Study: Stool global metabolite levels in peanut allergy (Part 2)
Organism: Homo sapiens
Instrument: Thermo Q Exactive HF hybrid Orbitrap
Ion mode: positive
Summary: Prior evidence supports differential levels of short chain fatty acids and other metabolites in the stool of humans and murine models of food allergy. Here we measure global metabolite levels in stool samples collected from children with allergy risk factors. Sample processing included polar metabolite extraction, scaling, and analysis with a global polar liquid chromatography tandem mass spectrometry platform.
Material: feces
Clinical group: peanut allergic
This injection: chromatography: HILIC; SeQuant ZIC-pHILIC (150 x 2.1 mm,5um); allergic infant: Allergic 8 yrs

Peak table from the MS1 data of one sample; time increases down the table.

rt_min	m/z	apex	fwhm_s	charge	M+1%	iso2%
8.58	250.1297	1.6e5	49	-	-	-
8.58	145.0978	1.4e5	14	-	-	-
8.58	316.1512	1.1e5	35	-	-	-
8.60	186.0879	6.7e5	13	-	-	-
8.60	215.1034	3.5e5	22	-	-	-
8.60	346.1668	2.9e5	22	-	-	-
8.60	211.0942	2.2e5	4	-	-	-
8.60	272.1619	1.5e5	28	-	-	-
8.60	304.2136	1.5e5	15	-	-	-
8.60	194.0492	1.4e5	13	-	-	-
8.60	188.1287	1.3e5	12	-	-	-
8.60	342.1679	1.2e5	17	-	-	-
8.63	176.1287	7.1e5	16	-	-	-
8.63	228.0874	3.7e5	19	-	-	-
8.63	213.0991	2.7e5	22	-	-	-
8.63	208.1187	2.6e5	24	-	-	-
8.63	172.0723	1.9e5	11	-	-	-
8.63	156.0774	1.6e5	16	-	-	-
8.63	303.1567	1.5e5	23	-	-	-
8.63	131.0457	1.2e5	12	-	-	-
8.65	272.1252	6.2e5	46	1	14	-
8.65	228.0861	4.3e5	18	-	-	-
8.65	277.0883	3.4e5	18	-	-	-
8.65	270.1436	2.6e5	14	-	-	-
8.65	202.1442	2.3e5	16	-	-	-
8.65	217.1189	2.2e5	46	-	-	-
8.65	244.0807	2.1e5	26	-	-	-
8.65	256.1305	2.0e5	15	-	-	-
8.65	210.0770	1.9e5	9	-	-	-
8.65	274.0935	1.9e5	20	-	-	-
8.65	228.1224	1.7e5	21	-	-	-
8.65	275.1225	1.7e5	22	-	-	-
8.65	153.0412	1.7e5	10	-	-	-
8.65	326.1777	1.4e5	11	-	-	-
8.65	186.1132	1.4e5	15	-	-	-
8.65	251.1018	1.2e5	26	-	-	-
8.65	244.0941	1.1e5	12	-	-	-
8.65	212.0652	1.1e5	9	-	-	-
8.68	237.1057	3.8e5	18	-	-	-
8.68	211.0948	3.3e5	9	-	-	-
8.68	226.1684	2.3e5	11	-	-	-
8.68	204.1237	2.1e5	39	-	-	-
8.68	243.0985	2.0e5	15	-	-	-
8.68	250.1274	1.8e5	38	-	-	-
8.68	341.1690	1.7e5	18	-	-	-
8.68	270.0960	1.7e5	28	-	-	-
8.68	164.0673	1.6e5	25	-	-	-
8.68	331.1849	1.5e5	21	-	-	-
8.68	162.1495	1.3e5	13	-	-	-
8.68	173.0563	1.2e5	15	-	-	-
8.70	256.1172	6.9e5	19	1	20	-
8.70	171.1021	5.7e5	12	-	-	-
8.70	189.1127	5.4e5	14	-	-	-
8.70	200.0926	2.9e5	15	-	-	-
8.70	149.1180	2.5e5	10	-	-	-
8.70	274.0910	2.1e5	19	-	-	-
8.70	270.1461	1.9e5	18	-	-	-
8.70	234.0762	1.8e5	33	-	-	-
8.70	331.1879	1.7e5	12	-	-	-
8.70	198.0882	1.6e5	22	-	-	-
8.70	175.0720	1.4e5	24	-	-	-
8.70	251.1039	1.2e5	24	-	-	-
8.70	317.1727	1.2e5	19	-	-	-
8.70	342.1392	1.1e5	55	-	-	-
8.70	287.0691	1.1e5	15	-	-	-
8.73	178.1079	5.5e5	18	-	-	-
8.73	171.1133	4.4e5	79	-	-	-
8.73	238.0753	3.8e5	12	-	-	-
8.73	295.1300	3.0e5	33	1	31	-
8.73	194.1031	3.0e5	15	-	-	-
8.73	277.0909	2.7e5	22	-	-	-
8.73	226.0462	2.6e5	16	-	-	-
8.73	247.1288	2.4e5	25	-	-	-
8.73	263.1380	2.0e5	16	-	-	-
8.73	171.0770	1.9e5	19	-	-	-
8.73	263.1404	1.9e5	16	-	-	-
8.73	279.1043	1.8e5	19	-	-	-
8.73	226.1707	1.7e5	14	-	-	-
8.73	228.1243	1.6e5	19	-	-	-
8.73	231.0971	1.5e5	25	-	-	-
8.73	253.1196	1.5e5	37	-	-	-
8.73	324.1309	1.2e5	21	-	-	-
8.73	328.1410	1.2e5	27	-	-	-
8.73	317.1695	1.2e5	30	-	-	-
8.73	219.1346	1.1e5	15	-	-	-
8.75	256.1188	6.9e5	19	-	-	-
8.75	217.0690	4.3e5	16	-	-	-
8.75	139.0184	3.1e5	15	-	-	-
8.75	238.0735	3.0e5	14	-	-	-
8.75	234.0782	2.7e5	19	-	-	-
8.75	81.0455	2.3e5	12	-	-	-
8.75	182.0678	2.3e5	18	-	-	-
8.75	221.1138	2.2e5	20	-	-	-
8.75	130.0504	2.2e5	13	-	-	-
8.75	217.1194	2.1e5	14	-	-	-
8.75	287.1223	1.9e5	21	-	-	-
8.75	279.1068	1.9e5	12	-	-	-
8.75	270.0986	1.6e5	25	-	-	-
8.75	256.1279	1.5e5	23	-	-	-
8.75	160.0610	1.5e5	29	-	-	-
8.75	303.1535	1.5e5	31	-	-	-
8.75	216.1337	1.4e5	19	-	-	-
8.75	300.1458	1.4e5	36	-	-	-
8.75	227.1382	1.3e5	23	-	-	-
8.75	284.1143	1.2e5	12	-	-	-
8.75	122.0717	1.2e5	12	-	-	-
8.75	274.1487	1.2e5	15	-	-	-
8.78	234.0974	7.0e5	13	1	10	-
8.78	284.1677	6.2e5	12	1	12	-
8.78	385.1741	3.1e5	17	1	25	-
8.78	210.0770	2.4e5	13	-	-	-
8.78	230.1503	2.3e5	12	-	-	-
8.78	247.1301	1.9e5	16	-	-	-
8.78	148.0610	1.9e5	12	-	-	-
8.78	118.0504	1.8e5	10	-	-	-
8.78	228.1135	1.5e5	10	-	-	-
8.78	221.1295	1.4e5	20	-	-	-
8.78	255.1353	1.4e5	18	-	-	-
8.78	297.0887	1.2e5	12	-	-	-
8.81	176.0923	8.1e5	13	-	-	-
8.81	199.0694	7.5e5	10	-	-	-
8.81	349.1741	5.1e5	19	-	-	-
8.81	313.1743	3.8e5	26	1	23	-
8.81	321.1573	3.4e5	15	1	21	-
8.81	112.0875	3.0e5	43	-	-	-
8.81	258.0961	3.0e5	20	-	-	-
8.81	295.1276	2.8e5	15	-	-	-
8.81	201.0872	2.7e5	17	-	-	-
8.81	100.0399	2.7e5	10	-	-	-
8.81	275.0753	2.3e5	18	-	-	-
8.81	287.1252	2.3e5	15	-	-	-
8.81	195.1206	2.1e5	18	-	-	-
8.81	285.1430	1.8e5	15	-	-	-
8.81	227.1400	1.7e5	15	-	-	-
8.81	285.1459	1.7e5	51	-	-	-
8.81	212.1129	1.6e5	15	-	-	-
8.81	128.0711	1.6e5	35	-	-	-
8.81	341.1839	1.5e5	35	-	-	-
8.81	312.1623	1.4e5	20	-	-	-
8.81	266.1148	1.3e5	16	-	-	-
8.81	195.0865	1.3e5	14	-	-	-
8.81	198.1971	1.3e5	6	-	-	-
8.81	253.1172	1.2e5	49	-	-	-
8.81	131.0820	1.2e5	10	-	-	-
8.81	297.0921	1.1e5	11	-	-	-
8.81	252.0861	1.1e5	13	-	-	-
8.83	246.1329	4.7e5	17	1	18	-
8.83	349.1776	3.7e5	25	1	27	-
8.83	270.1172	2.9e5	17	-	-	-
8.83	274.1384	2.1e5	19	-	-	-
8.83	288.1063	1.6e5	18	-	-	-
8.83	231.0988	1.5e5	18	-	-	-
8.83	171.1498	1.4e5	24	-	-	-
8.83	221.1278	1.3e5	19	-	-	-
8.83	266.1117	1.3e5	28	-	-	-
8.83	162.0770	1.3e5	27	-	-	-
8.83	324.1270	1.2e5	23	-	-	-
8.83	208.1189	1.1e5	7	-	-	-
8.86	250.1118	5.0e5	13	-	-	-
8.86	250.1099	4.7e5	13	-	-	-
8.86	313.1772	3.6e5	26	1	24	-
8.86	258.0985	3.5e5	18	-	-	-
8.86	118.0508	1.9e5	7	-	-	-
8.86	283.1305	1.1e5	20	-	-	-
8.88	246.1346	6.3e5	15	1	14	-
8.88	202.1076	5.9e5	19	1	11	-
8.88	244.1282	4.6e5	23	1	15	-
8.88	321.1543	4.4e5	13	-	-	-
8.88	206.0453	4.4e5	16	-	-	-
8.88	270.1195	4.1e5	16	-	-	-
8.88	130.1128	3.6e5	5	-	-	-
8.88	204.0875	3.4e5	14	-	-	-
8.88	173.0926	3.2e5	13	-	-	-
8.88	254.1034	2.6e5	27	-	-	-
8.88	222.0984	2.1e5	12	-	-	-
8.88	322.1515	2.0e5	14	-	-	-
8.88	220.1179	1.9e5	22	-	-	-
8.88	90.0920	1.4e5	49	-	-	-
8.88	214.1196	1.3e5	17	-	-	-
8.88	306.1564	1.3e5	34	-	-	-
8.88	195.0872	1.3e5	5	-	-	-
8.88	129.1028	1.3e5	9	-	-	-
8.88	263.1104	1.2e5	12	-	-	-
8.90	189.1238	6.4e5	17	-	-	-
8.90	147.0769	6.0e5	12	-	-	-
8.90	244.1303	4.2e5	20	1	16	-
8.90	286.1410	2.8e5	8	-	-	-
8.90	152.0573	2.6e5	15	-	-	-
8.90	274.1411	2.3e5	21	-	-	-
8.90	304.1376	2.3e5	26	-	-	-
8.90	285.1544	2.2e5	15	-	-	-
8.90	304.1407	2.1e5	30	-	-	-
8.90	385.1773	1.9e5	7	-	-	-
8.90	198.1971	1.8e5	6	-	-	-
8.90	214.0916	1.8e5	14	-	-	-
8.90	146.9807	1.5e5	16	-	-	-
8.90	225.0881	1.5e5	12	-	-	-
8.92	118.1095	5.4e5	5	-	-	-
8.92	262.1299	4.4e5	63	1	16	-
8.92	241.1282	2.9e5	18	-	-	-
